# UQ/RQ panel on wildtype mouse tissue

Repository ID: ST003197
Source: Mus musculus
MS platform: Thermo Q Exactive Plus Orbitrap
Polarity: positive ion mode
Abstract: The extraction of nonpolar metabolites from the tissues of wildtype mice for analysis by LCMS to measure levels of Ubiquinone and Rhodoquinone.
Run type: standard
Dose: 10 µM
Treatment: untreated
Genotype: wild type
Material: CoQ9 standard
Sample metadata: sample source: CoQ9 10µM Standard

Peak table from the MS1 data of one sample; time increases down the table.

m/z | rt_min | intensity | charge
845.6 | 5.56 | 9.7e3 | -
857.6 | 5.56 | 9.6e3 | -
696.7 | 5.56 | 8.1e3 | -
771.6 | 5.57 | 8.3e3 | -
715.6 | 5.57 | 7.1e3 | -
771.5 | 5.58 | 7.7e3 | -
729.4 | 5.59 | 3.2e4 | -
716.6 | 5.59 | 1.7e4 | -
827.6 | 5.59 | 1.0e4 | -
888.6 | 5.59 | 9.7e3 | -
730.4 | 5.60 | 2.6e4 | -
766.5 | 5.60 | 2.2e4 | -
865.1 | 5.60 | 2.0e4 | 1
852.6 | 5.60 | 1.6e4 | 1
673.5 | 5.60 | 1.3e4 | -
713.6 | 5.60 | 1.3e4 | -
854.6 | 5.60 | 1.2e4 | -
847.6 | 5.60 | 1.0e4 | 1
844.6 | 5.60 | 8.6e3 | -
965.7 | 5.60 | 8.1e3 | -
645.5 | 5.61 | 1.8e4 | -
840.7 | 5.61 | 1.7e4 | -
610.6 | 5.61 | 1.5e4 | -
732.6 | 5.61 | 1.3e4 | -
656.5 | 5.61 | 8.8e3 | -
864.6 | 5.62 | 1.9e4 | -
787.6 | 5.62 | 1.3e4 | -
945.7 | 5.62 | 1.0e4 | -
900.7 | 5.62 | 9.9e3 | -
780.6 | 5.62 | 9.4e3 | -
772.6 | 5.62 | 7.8e3 | -
744.6 | 5.63 | 1.2e4 | -
952.7 | 5.63 | 8.2e3 | -
846.6 | 5.63 | 7.9e3 | -
826.6 | 5.63 | 7.0e3 | -
629.5 | 5.64 | 1.7e4 | -
689.5 | 5.64 | 1.0e4 | -
782.7 | 5.64 | 9.9e3 | -
719.5 | 5.64 | 8.2e3 | -
784.6 | 5.64 | 7.9e3 | -
829.3 | 5.64 | 7.5e3 | -
668.6 | 5.65 | 1.1e4 | 1
774.6 | 5.66 | 1.3e4 | -
661.5 | 5.66 | 1.2e4 | -
646.8 | 5.66 | 1.1e4 | -
753.5 | 5.66 | 1.0e4 | 1
843.7 | 5.66 | 1.0e4 | -
857.6 | 5.66 | 1.0e4 | -
666.8 | 5.66 | 8.6e3 | -
613.6 | 5.67 | 1.4e4 | -
976.8 | 5.67 | 1.1e4 | -
698.8 | 5.67 | 9.4e3 | -
781.6 | 5.67 | 8.4e3 | -
687.5 | 5.68 | 3.0e4 | -
610.6 | 5.68 | 1.5e4 | -
771.6 | 5.68 | 8.5e3 | -
643.5 | 5.68 | 8.5e3 | -
856.7 | 5.68 | 8.2e3 | -
969.7 | 5.68 | 8.2e3 | -
930.7 | 5.68 | 7.8e3 | -
964.7 | 5.68 | 7.3e3 | -
638.6 | 5.69 | 1.1e4 | -
656.5 | 5.69 | 1.0e4 | -
753.5 | 5.70 | 1.2e4 | -
859.7 | 5.70 | 1.1e4 | -
704.5 | 5.70 | 1.0e4 | -
685.5 | 5.70 | 7.6e3 | -
984.3 | 5.70 | 7.5e3 | -
742.6 | 5.71 | 3.0e4 | 1
888.7 | 5.71 | 9.0e3 | -
757.6 | 5.71 | 8.1e3 | -
689.5 | 5.72 | 1.1e4 | -
665.6 | 5.73 | 1.5e4 | -
601.5 | 5.73 | 1.2e4 | -
782.7 | 5.73 | 1.0e4 | -
967.7 | 5.73 | 1.0e4 | -
705.5 | 5.73 | 9.8e3 | -
696.6 | 5.73 | 9.4e3 | -
874.8 | 5.73 | 7.2e3 | -
628.5 | 5.74 | 2.5e4 | -
610.6 | 5.74 | 2.0e4 | -
646.8 | 5.74 | 1.3e4 | -
668.6 | 5.74 | 1.1e4 | -
954.7 | 5.74 | 1.0e4 | -
948.7 | 5.74 | 7.8e3 | -
800.6 | 5.74 | 7.1e3 | -
698.8 | 5.75 | 1.5e4 | -
857.7 | 5.75 | 1.2e4 | -
744.6 | 5.75 | 1.2e4 | -
818.8 | 5.75 | 7.5e3 | -
821.6 | 5.75 | 7.1e3 | -
697.6 | 5.76 | 9.0e3 | -
781.6 | 5.76 | 7.9e3 | -
653.5 | 5.76 | 7.2e3 | -
657.5 | 5.77 | 1.3e4 | -
714.7 | 5.77 | 1.1e4 | -
692.5 | 5.77 | 8.9e3 | -
803.6 | 5.77 | 7.7e3 | -
888.7 | 5.77 | 7.6e3 | -
643.5 | 5.78 | 8.5e3 | -
